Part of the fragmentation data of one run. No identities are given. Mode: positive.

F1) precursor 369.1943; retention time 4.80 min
128.034/9; 131.058/9; 143.063/11; 159.092/15; 161.075/8
165.067/10; 179.083/7; 199.129/9; 203.033/8; 337.167/8
339.186/10; 341.159/9; 367.179/10; 369.194/1000

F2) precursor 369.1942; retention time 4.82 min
133.073/8; 143.058/5; 145.075/6; 157.077/13; 159.092/7
163.089/5; 165.067/7; 175.089/9; 337.165/20; 339.186/11
341.165/5; 367.179/7; 369.194/1000

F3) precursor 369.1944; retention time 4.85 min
105.039/7; 133.075/6; 337.166/26; 338.172/8; 339.183/7
369.194/1000

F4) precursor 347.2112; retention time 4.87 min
105.039/873; 107.055/887; 119.056/877; 133.074/907; 143.059/630
145.075/868; 147.055/874; 151.086/657; 159.092/743; 161.071/677
163.052/802; 171.094/718; 175.052/1000; 177.069/628

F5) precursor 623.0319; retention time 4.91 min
289.930/40; 331.941/71; 351.949/53; 393.962/162; 413.971/94
415.966/97; 455.983/136; 457.979/48; 475.989/169; 477.984/270
540.003/736; 541.007/92; 558.014/235; 623.031/1000

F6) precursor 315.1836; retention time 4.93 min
105.039/1000; 107.055/933; 119.056/812; 131.058/746; 133.074/854
143.059/604; 145.075/972; 149.070/594; 157.077/703; 159.093/734
161.072/899; 163.052/784; 171.092/739; 177.069/796

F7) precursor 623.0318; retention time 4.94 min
289.929/53; 331.943/86; 351.949/79; 393.963/166; 413.968/103
415.965/101; 455.982/174; 457.978/64; 475.989/163; 477.984/328
540.004/896; 541.006/107; 558.014/279; 623.032/1000

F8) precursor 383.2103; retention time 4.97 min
107.054/62; 119.056/57; 121.072/44; 133.074/67; 135.052/39
145.075/38; 147.055/88; 149.071/66; 161.072/68; 323.185/466
324.189/82; 325.202/41; 341.198/46; 383.210/1000

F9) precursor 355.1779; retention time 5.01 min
91.020/18; 105.038/27; 119.056/17; 121.072/20; 143.060/26
157.075/22; 159.092/21; 171.095/16; 173.108/24; 177.068/18
185.074/16; 339.184/17; 353.165/17; 355.178/1000

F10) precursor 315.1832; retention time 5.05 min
105.039/661; 107.054/615; 119.056/800; 131.058/665; 133.074/1000
135.054/530; 143.059/585; 145.075/982; 157.077/783; 159.093/780
161.073/698; 163.051/811; 171.093/649; 177.069/595

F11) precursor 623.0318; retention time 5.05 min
331.943/82; 351.950/58; 393.963/169; 413.970/103; 415.967/112
455.981/144; 457.980/38; 475.989/158; 477.985/306; 540.004/812
541.006/83; 558.015/245; 559.017/38; 623.032/1000

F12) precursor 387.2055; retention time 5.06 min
105.038/77; 119.055/58; 133.074/46; 149.071/63; 157.077/41
159.092/55; 173.111/52; 315.178/81; 325.202/128; 326.206/41
343.182/44; 355.177/43; 385.228/140; 387.206/1000

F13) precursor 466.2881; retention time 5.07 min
81.035/60; 95.054/89; 97.069/180; 109.072/49; 125.069/43
135.089/38; 149.108/75; 207.191/51; 233.209/144; 251.222/110
252.222/44; 294.269/77; 325.263/1000; 326.265/215

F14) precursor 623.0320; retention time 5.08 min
289.930/61; 331.942/71; 351.950/73; 369.193/74; 393.963/136
413.970/103; 415.965/127; 455.982/119; 475.990/168; 477.984/274
540.004/820; 541.007/86; 558.014/251; 623.032/1000

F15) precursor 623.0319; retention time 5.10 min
289.930/37; 331.943/78; 351.950/53; 393.962/151; 413.970/80
415.967/118; 455.983/138; 457.978/56; 475.990/152; 477.985/303
540.004/869; 541.009/104; 558.016/256; 623.032/1000

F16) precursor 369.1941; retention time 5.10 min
84.994/71; 109.036/60; 109.070/57; 119.056/51; 121.071/58
133.074/65; 137.108/47; 173.074/55; 173.109/65; 175.126/45
177.068/54; 367.177/60; 367.221/44; 369.194/1000

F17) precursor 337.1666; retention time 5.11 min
93.037/45; 95.053/38; 105.039/28; 107.054/41; 109.034/38
119.058/38; 121.071/31; 131.058/52; 145.076/36; 147.052/37
159.093/50; 161.108/36; 173.109/38; 337.166/1000

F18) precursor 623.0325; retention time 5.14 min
289.929/49; 311.185/66; 331.944/107; 351.950/54; 393.963/197
413.970/122; 415.965/124; 455.982/168; 475.988/176; 477.986/320
540.004/870; 541.008/105; 558.016/266; 623.033/1000

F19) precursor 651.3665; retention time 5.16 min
330.289/21; 337.166/1000; 338.171/174; 339.181/187; 341.198/441
342.201/52

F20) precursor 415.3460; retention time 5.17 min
70.028/212; 97.043/39; 113.041/46; 115.057/1000; 116.041/383
133.070/83; 141.039/57; 158.057/59; 361.313/52; 379.323/79
380.310/96; 397.335/53; 398.321/70; 415.346/34

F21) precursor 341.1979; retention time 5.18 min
93.036/24; 105.040/23; 119.058/46; 131.058/33; 147.091/41
149.069/24; 155.064/28; 159.092/65; 171.097/32; 175.127/22
181.081/28; 185.109/26; 339.181/92; 341.197/1000

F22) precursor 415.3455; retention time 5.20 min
70.028/177; 113.041/63; 115.057/1000; 116.041/317; 119.057/51
133.070/88; 141.039/75; 147.056/50; 158.058/52; 361.312/64
379.322/89; 380.309/108; 397.333/70; 398.318/54

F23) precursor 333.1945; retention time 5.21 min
93.037/486; 105.039/433; 107.055/569; 109.034/538; 119.057/506
121.036/446; 131.057/466; 133.074/782; 143.059/466; 149.069/419
151.086/1000; 157.076/657; 173.110/679; 249.167/681

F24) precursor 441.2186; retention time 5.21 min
107.055/26; 123.052/48; 125.031/98; 131.059/24; 133.075/24
147.055/22; 159.092/26; 165.067/277; 175.050/21; 247.078/194
381.196/646; 382.198/114; 383.204/42; 441.220/1000

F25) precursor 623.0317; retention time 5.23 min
289.928/49; 331.944/90; 351.950/72; 393.963/160; 413.972/86
415.967/99; 455.981/140; 457.979/46; 475.988/141; 477.985/291
540.003/825; 541.006/84; 558.015/238; 623.031/1000

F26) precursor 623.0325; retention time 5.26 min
289.930/57; 331.943/81; 351.951/54; 393.963/163; 413.969/111
415.965/82; 455.983/140; 457.974/47; 475.989/165; 477.986/319
540.004/812; 541.006/101; 558.015/267; 623.032/1000

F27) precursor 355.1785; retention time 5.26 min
95.016/74; 105.038/87; 107.055/59; 119.058/79; 121.073/57
133.074/85; 147.096/57; 159.092/71; 161.109/64; 171.094/57
188.023/57; 197.112/78; 339.177/55; 355.178/1000

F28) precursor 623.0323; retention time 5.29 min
289.930/54; 331.943/95; 351.950/71; 373.956/49; 393.962/187
413.970/121; 415.966/95; 455.983/174; 475.989/186; 477.985/316
540.003/879; 541.006/82; 558.014/280; 623.032/1000

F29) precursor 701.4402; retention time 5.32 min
339.182/238; 340.185/45; 341.198/1000; 342.201/232; 343.212/75
383.211/448; 384.214/105

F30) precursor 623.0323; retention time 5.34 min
289.929/49; 331.942/83; 351.951/76; 393.962/183; 413.970/102
415.966/127; 455.982/167; 457.978/54; 475.988/173; 477.985/281
540.003/789; 541.007/83; 558.014/251; 623.032/1000

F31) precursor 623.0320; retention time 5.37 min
289.931/56; 290.914/50; 331.944/94; 351.951/81; 393.962/184
413.970/114; 415.965/118; 455.983/178; 475.990/191; 477.985/333
540.004/851; 541.007/74; 558.014/278; 623.032/1000

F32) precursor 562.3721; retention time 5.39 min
86.062/12; 104.076/477; 105.079/29; 132.074/162; 133.076/10
562.372/1000

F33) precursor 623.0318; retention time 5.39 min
289.929/44; 331.943/75; 351.950/70; 393.964/175; 413.969/110
415.967/86; 455.982/157; 457.978/64; 475.990/158; 477.985/304
540.003/833; 541.006/92; 558.016/265; 623.032/1000

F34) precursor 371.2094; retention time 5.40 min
97.031/25; 131.058/27; 133.072/26; 143.059/21; 145.076/42
159.091/40; 163.047/20; 181.100/124; 183.094/27; 299.146/123
311.152/21; 355.180/23; 369.195/193; 371.209/1000

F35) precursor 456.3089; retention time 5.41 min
81.035/69; 95.053/68; 109.071/50; 123.088/121; 137.106/42
168.045/323; 182.132/34; 196.149/233; 208.150/198; 250.200/60
264.217/179; 276.218/77; 332.284/1000; 333.287/235

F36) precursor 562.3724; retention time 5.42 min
86.062/26; 104.076/625; 105.079/32; 132.074/215; 133.079/15
434.234/18; 562.372/1000

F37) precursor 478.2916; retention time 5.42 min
136.046/40; 146.982/98; 150.063/47; 218.133/148; 219.138/31
354.267/772; 355.270/228; 366.169/32; 403.243/250; 404.250/165
405.253/32; 416.251/28; 434.234/73; 478.292/1000

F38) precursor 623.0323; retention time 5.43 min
289.929/55; 331.942/94; 351.949/73; 393.961/159; 413.970/119
415.965/108; 455.982/135; 457.979/53; 475.989/177; 477.984/280
540.004/792; 541.008/86; 558.014/257; 623.031/1000

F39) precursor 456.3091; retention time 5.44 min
81.035/85; 95.053/74; 109.071/62; 123.088/149; 150.033/52
168.045/325; 196.149/266; 197.152/44; 208.149/222; 250.201/66
264.217/168; 276.218/93; 332.284/1000; 333.287/238

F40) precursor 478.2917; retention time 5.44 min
136.047/58; 146.983/100; 150.064/47; 218.132/151; 219.138/46
352.251/118; 354.267/867; 355.270/242; 403.243/257; 404.250/188
416.251/175; 418.268/90; 476.274/75; 478.291/1000

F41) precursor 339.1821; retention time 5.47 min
95.052/46; 107.056/34; 109.067/35; 119.055/79; 121.073/55
129.040/35; 133.077/31; 143.056/31; 157.077/31; 163.960/32
197.114/36; 294.267/85; 337.169/105; 339.182/1000

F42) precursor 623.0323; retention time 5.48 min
289.929/42; 331.943/72; 351.950/62; 393.963/164; 413.970/109
415.965/93; 455.982/179; 457.979/44; 475.990/156; 477.985/337
540.004/831; 541.008/98; 558.016/251; 623.031/1000

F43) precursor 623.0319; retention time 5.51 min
289.929/47; 331.943/83; 351.950/68; 393.963/154; 413.969/105
415.966/113; 455.983/119; 457.978/54; 475.989/133; 477.985/321
540.004/792; 541.006/90; 558.015/252; 623.032/1000

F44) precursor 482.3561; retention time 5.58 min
86.062/133; 104.076/1000; 105.079/64; 124.971/234; 166.039/56
171.070/24; 180.076/61; 184.051/911; 185.055/57; 189.082/105
322.193/25; 341.168/72; 359.180/86; 482.356/519

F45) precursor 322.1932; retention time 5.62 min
107.055/45; 119.056/55; 133.074/45; 145.075/57; 147.091/45
154.039/58; 159.091/42; 161.048/42; 163.046/42; 171.070/281
180.076/742; 189.082/1000; 198.088/72; 322.193/170

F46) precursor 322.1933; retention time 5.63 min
105.039/67; 107.055/60; 119.056/51; 121.073/55; 133.073/57
145.075/73; 147.090/44; 159.092/49; 163.046/44; 171.070/300
180.076/704; 189.082/1000; 198.089/68; 322.193/190

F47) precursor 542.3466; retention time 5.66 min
136.046/61; 146.983/66; 358.298/582; 359.301/167; 407.276/142
408.281/89; 418.322/600; 419.325/169; 467.299/123; 468.305/73
482.323/644; 483.325/206; 484.323/48; 542.346/1000

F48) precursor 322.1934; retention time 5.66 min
93.036/47; 105.038/55; 107.054/58; 119.056/80; 133.074/72
145.074/65; 154.041/54; 157.075/58; 159.093/69; 171.069/262
180.076/597; 189.082/1000; 198.087/55; 322.193/164

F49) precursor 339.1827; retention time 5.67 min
91.020/65; 95.053/77; 105.039/143; 107.054/96; 119.056/107
121.073/77; 147.093/88; 152.037/72; 159.092/72; 165.045/80
171.069/106; 180.076/168; 189.082/230; 339.182/1000

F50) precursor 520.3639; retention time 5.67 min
150.033/31; 168.045/129; 336.315/1000; 337.318/274; 338.321/29
460.340/30

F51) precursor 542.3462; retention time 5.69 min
136.046/66; 146.983/89; 358.297/648; 359.303/170; 407.278/174
408.283/125; 418.322/639; 419.324/243; 467.300/111; 468.304/125
482.325/731; 483.328/221; 484.322/62; 542.345/1000

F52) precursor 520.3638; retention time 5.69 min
150.032/21; 168.045/131; 336.315/1000; 337.318/220; 338.323/21
460.337/20

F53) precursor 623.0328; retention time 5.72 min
289.929/55; 331.943/83; 351.949/73; 393.963/142; 413.971/103
415.965/98; 455.981/143; 457.978/53; 475.988/189; 477.984/293
540.003/817; 541.005/76; 558.015/246; 623.031/1000

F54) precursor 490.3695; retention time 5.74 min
95.052/32; 104.076/743; 105.079/56; 109.071/29; 123.088/20
132.074/199; 133.077/20; 239.219/137; 257.234/27; 313.261/318
314.265/34; 331.274/19; 432.248/71; 490.370/1000

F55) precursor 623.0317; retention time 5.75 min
154.986/90; 252.972/83; 331.944/77; 351.950/63; 393.963/161
413.970/110; 415.966/93; 455.983/142; 475.989/183; 477.985/315
540.003/844; 541.004/97; 558.015/257; 623.032/1000

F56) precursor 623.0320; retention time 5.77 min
154.985/126; 252.971/87; 331.942/84; 351.949/71; 393.964/152
413.970/107; 415.964/100; 455.983/145; 475.990/170; 477.984/318
540.004/811; 541.007/88; 558.015/246; 623.032/1000

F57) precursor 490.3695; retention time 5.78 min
86.063/26; 104.076/647; 105.079/27; 123.087/31; 132.075/212
133.075/21; 239.218/26; 313.264/104; 314.266/26; 341.169/22
359.180/24; 427.241/30; 432.251/44; 490.369/1000

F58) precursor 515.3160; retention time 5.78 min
93.036/44; 119.057/51; 121.075/46; 135.089/57; 159.093/48
312.280/41; 336.316/124; 338.171/34; 343.178/41; 393.188/44
422.300/43; 513.283/69; 513.345/120; 515.316/1000

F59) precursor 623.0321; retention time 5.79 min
154.986/55; 252.970/55; 289.930/67; 331.942/84; 393.963/169
413.971/95; 415.966/105; 455.982/130; 475.989/181; 477.985/299
540.004/812; 541.007/80; 558.015/225; 623.031/1000

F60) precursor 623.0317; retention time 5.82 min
289.930/51; 331.942/84; 351.949/57; 393.962/170; 413.968/98
415.965/102; 455.982/138; 457.979/47; 475.988/191; 477.985/319
540.003/863; 541.007/82; 558.016/263; 623.031/1000

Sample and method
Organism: Sarcophyton glaucum
MS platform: maXis
Study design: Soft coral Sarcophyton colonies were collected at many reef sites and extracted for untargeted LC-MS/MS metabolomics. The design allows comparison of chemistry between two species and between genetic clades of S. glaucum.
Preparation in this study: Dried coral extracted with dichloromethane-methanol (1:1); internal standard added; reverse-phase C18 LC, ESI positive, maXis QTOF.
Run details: genotype: clade D; material: soft coral tissue, dried; extract: dichloromethane-methanol (1:1); method: C18 reverse phase, ESI positive, maXis; latitude and longitude as deposited: 7.27 N, 134.53 E
Dataset: Sarcophyton coral samples from Palau
